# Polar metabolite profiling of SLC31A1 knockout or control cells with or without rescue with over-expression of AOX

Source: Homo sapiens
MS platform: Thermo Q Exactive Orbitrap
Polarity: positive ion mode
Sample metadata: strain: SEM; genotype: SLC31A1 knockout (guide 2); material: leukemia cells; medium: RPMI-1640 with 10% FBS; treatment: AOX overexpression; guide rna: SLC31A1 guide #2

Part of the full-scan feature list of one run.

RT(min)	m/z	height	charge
17.49	161.999	2.5e4	-
17.51	226.937	1.1e5	-
17.51	362.897	7.9e4	-
17.51	218.949	7.1e4	-
17.51	202.934	4.9e4	-
17.51	266.915	4.9e4	-
17.51	300.897	3.8e4	-
17.51	322.879	3.3e4	-
17.51	308.885	2.8e4	-
17.51	204.923	2.8e4	-
17.51	550.813	2.5e4	-
17.54	89.107	8.7e4	-
17.54	464.843	6.9e4	-
17.54	398.871	6.3e4	-
17.54	356.855	4.9e4	-
17.54	396.847	4.2e4	-
17.54	570.808	4.0e4	-
17.54	262.913	3.2e4	-
17.54	374.855	3.2e4	-
17.54	240.931	3.1e4	-
17.56	462.819	3.5e4	-
17.59	136.076	2.6e4	-
17.61	176.092	3.8e4	-
17.61	251.000	2.7e4	-
17.66	266.173	5.8e4	-
17.69	160.181	9.6e4	-
17.71	123.055	2.3e5	-
17.71	213.160	8.6e4	-
17.74	329.004	2.1e5	-
17.74	150.027	9.0e4	-
17.76	378.878	1.1e5	-
17.79	292.876	2.8e5	-
17.79	616.810	1.6e5	-
17.79	70.753	1.1e5	-
17.81	123.055	2.9e5	-
17.81	972.715	1.7e5	-
17.81	235.016	1.4e5	-
17.81	865.279	1.2e5	2
17.81	73.196	9.6e4	-
17.84	466.841	3.0e5	-
